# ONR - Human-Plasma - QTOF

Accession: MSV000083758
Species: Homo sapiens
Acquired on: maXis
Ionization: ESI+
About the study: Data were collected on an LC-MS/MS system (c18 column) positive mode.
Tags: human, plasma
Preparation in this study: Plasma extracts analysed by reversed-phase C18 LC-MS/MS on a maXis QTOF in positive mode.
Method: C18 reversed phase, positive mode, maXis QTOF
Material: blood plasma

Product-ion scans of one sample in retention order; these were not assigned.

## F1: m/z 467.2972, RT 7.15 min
80.948   4
465.283   13
467.298   100

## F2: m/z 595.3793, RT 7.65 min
353.263   5
595.380   100

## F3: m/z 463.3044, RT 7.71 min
119.087   5
165.091   29
343.222   8
345.238   21
415.181   4
461.317   5
463.304   100

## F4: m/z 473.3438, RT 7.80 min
140.038   29
343.219   7
355.219   5
473.348   100

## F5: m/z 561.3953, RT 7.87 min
282.284   6
310.315   7
559.400   16
561.396   100

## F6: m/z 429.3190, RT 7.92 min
311.295   16
312.303   5
427.210   6
429.318   100

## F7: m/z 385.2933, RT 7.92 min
324.327   6
355.216   10
385.292   100

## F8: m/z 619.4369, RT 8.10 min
331.953   9
393.971   21
413.979   11
415.972   12
455.989   15
475.997   16
477.989   36
540.006   100
558.017   32
619.439   53

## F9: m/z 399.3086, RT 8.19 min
283.264   3
311.294   15
312.292   3
343.224   9
399.308   100

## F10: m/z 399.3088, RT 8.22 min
80.948   5
311.294   100
312.299   18
343.222   25
399.308   30

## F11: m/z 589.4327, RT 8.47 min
80.949   4
200.856   5
587.552   58
589.428   100

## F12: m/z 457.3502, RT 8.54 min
80.950   3
315.223   3
343.224   13
457.351   100

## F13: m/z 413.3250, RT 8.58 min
343.223   8
345.237   11
413.324   100

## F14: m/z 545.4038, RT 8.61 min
111.042   4
123.078   4
543.402   5
545.404   100

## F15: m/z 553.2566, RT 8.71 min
298.347   8
419.184   3
550.628   96
551.356   3
551.635   48
553.257   100

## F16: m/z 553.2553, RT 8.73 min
298.355   4
419.180   4
550.630   100
551.631   44
553.257   70

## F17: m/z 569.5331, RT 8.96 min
117.036   9
209.079   10
282.281   14
283.282   11
310.312   17
311.313   18
317.246   11
567.363   10
567.577   9
569.532   100

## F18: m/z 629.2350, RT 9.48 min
242.845   4
331.103   100
332.106   18
333.109   4
343.104   38
344.103   5

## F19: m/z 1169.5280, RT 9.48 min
299.140   100
300.143   21
301.147   3
585.270   30
586.272   10

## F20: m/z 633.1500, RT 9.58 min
224.063   2
225.059   2
285.008   3
287.007   2
300.065   3
301.059   3
355.073   3
356.074   2
357.066   5
633.148   100

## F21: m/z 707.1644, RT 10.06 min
80.948   2
184.888   1
223.066   1
225.058   2
284.814   1
287.005   1
341.025   1
355.074   2
357.070   2
707.169   100

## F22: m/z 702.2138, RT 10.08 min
223.066   33
299.064   50
341.019   21
355.070   100
356.070   47
357.068   37
359.029   36
360.030   21
371.101   44
429.088   37

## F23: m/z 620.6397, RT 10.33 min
331.954   12
393.970   23
413.977   14
415.972   15
455.988   23
475.993   24
477.990   33
540.005   100
541.009   14
558.017   38

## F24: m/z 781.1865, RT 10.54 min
73.047   3
223.066   4
299.064   6
355.070   8
356.073   5
357.071   9
359.032   3
360.027   3
431.089   3
781.187   100

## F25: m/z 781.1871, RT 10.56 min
73.047   2
223.062   3
284.810   2
299.059   6
301.056   2
355.073   6
356.073   4
357.066   5
359.032   4
781.186   100

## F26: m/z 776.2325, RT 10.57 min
223.064   25
285.012   19
299.061   60
341.018   13
355.071   100
356.071   20
357.072   22
359.028   32
371.100   19
429.089   17

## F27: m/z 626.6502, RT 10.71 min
190.902   16
290.925   6
456.988   8
477.006   10
540.001   8
541.005   19
622.028   6
623.032   100
624.031   74
625.038   10

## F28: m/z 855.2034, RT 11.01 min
190.904   8
285.009   7
299.062   8
301.061   8
355.071   20
356.074   14
357.067   15
359.029   10
360.030   8
855.207   100

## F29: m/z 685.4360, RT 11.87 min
685.436   100
685.578   1

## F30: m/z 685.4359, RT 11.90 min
685.436   100

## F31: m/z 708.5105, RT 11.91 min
216.921   10
495.267   100
496.271   21
551.328   97
552.332   51
607.391   80
608.397   44
609.405   15
663.452   66
664.455   44

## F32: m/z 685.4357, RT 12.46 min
107.971   4
137.056   5
158.963   8
162.996   4
175.034   5
216.923   6
226.951   7
293.141   5
683.437   4
685.436   100

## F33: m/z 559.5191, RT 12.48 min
90.976   6
158.966   5
181.085   5
216.923   4
226.947   5
253.109   4
295.149   6
557.411   6
557.484   6
559.517   100

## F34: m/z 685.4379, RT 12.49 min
123.041   7
137.060   5
158.967   8
226.948   11
253.101   5
283.121   7
381.185   5
683.432   8
683.634   9
685.433   100

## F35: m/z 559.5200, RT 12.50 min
90.978   8
132.987   5
137.056   4
158.967   6
181.084   4
197.081   7
216.920   4
226.949   6
267.124   6
559.519   100

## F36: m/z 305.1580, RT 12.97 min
167.992   10
212.240   5
303.145   13
305.156   100

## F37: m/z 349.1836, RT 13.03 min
80.949   6
123.042   6
123.082   6
235.094   5
291.159   5
347.167   19
349.184   100
